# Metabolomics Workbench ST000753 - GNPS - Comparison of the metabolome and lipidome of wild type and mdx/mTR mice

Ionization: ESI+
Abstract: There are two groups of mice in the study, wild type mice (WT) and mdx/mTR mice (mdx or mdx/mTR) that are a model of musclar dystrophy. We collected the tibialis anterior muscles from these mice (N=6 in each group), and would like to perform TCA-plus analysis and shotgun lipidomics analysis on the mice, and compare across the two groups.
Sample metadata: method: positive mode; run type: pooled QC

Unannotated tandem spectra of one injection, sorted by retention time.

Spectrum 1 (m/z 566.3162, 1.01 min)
59.062[1], 124.999[1], 152.126[1], 163.078[2], 184.074[33], 279.163[1], 493.155[1], 493.181[6], 506.143[1], 506.241[1], 507.242[1], 548.306[2], 549.247[2], 549.280[1], 549.332[1], 564.512[1], 566.324[100]

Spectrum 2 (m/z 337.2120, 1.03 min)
59.063[73], 117.071[2], 119.083[3], 133.065[9], 159.117[3], 187.113[4], 279.092[6], 319.231[2], 319.256[2], 337.213[100]

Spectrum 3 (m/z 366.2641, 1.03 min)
88.079[2], 88.113[100], 279.094[3], 366.266[36]

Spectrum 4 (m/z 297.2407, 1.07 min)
55.060[3], 57.073[4], 79.056[3], 93.069[2], 121.026[2], 133.061[3], 149.023[100], 150.027[91], 205.083[11], 206.088[27], 223.167[3], 233.221[4], 237.132[2], 261.222[5], 265.174[3], 265.215[5], 279.164[2], 279.234[23], 279.263[2], 280.160[43]

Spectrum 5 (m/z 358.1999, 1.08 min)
59.063[5], 98.974[4], 119.086[6], 173.127[5], 193.118[7], 253.149[11], 256.964[44], 281.213[8], 291.236[8], 300.291[11], 305.255[4], 309.207[17], 309.243[11], 313.145[15], 323.243[6], 323.284[11], 341.092[100], 341.183[6], 341.215[10], 341.238[6], 341.269[14], 358.204[59]

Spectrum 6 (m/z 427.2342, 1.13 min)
59.063[22], 88.117[1], 119.089[1], 133.060[1], 133.104[1], 134.070[1], 155.107[1], 344.968[2], 345.003[2], 383.200[1], 385.175[2], 427.237[100]

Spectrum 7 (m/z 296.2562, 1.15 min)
121.027[3], 149.023[100], 205.086[20], 279.158[29], 296.256[16]

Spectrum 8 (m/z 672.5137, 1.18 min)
274.273[100], 509.207[4], 531.244[6], 590.319[19], 655.314[11], 672.517[15]

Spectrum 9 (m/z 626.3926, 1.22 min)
184.073[28], 550.328[3], 568.339[100], 626.392[16]

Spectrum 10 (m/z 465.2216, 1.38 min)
59.061[1], 121.099[1], 301.135[2], 363.228[1], 392.109[3], 405.167[29], 405.218[1], 421.263[1], 424.104[1], 448.168[6], 448.180[4], 448.271[1], 465.228[100]

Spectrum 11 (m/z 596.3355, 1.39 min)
117.009[1], 166.061[1], 184.072[25], 226.984[1], 317.107[1], 318.120[3], 359.074[2], 391.017[1], 458.346[1], 493.078[1], 523.101[8], 536.187[1], 579.162[17], 579.293[3], 596.335[100]

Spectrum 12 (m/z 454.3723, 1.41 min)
59.061[1], 85.102[1], 88.110[2], 89.061[7], 133.085[8], 177.111[7], 195.118[2], 243.236[4], 283.150[2], 283.174[36], 287.247[1], 313.269[3], 393.334[2], 413.268[7], 419.341[1], 437.346[40], 454.374[100]
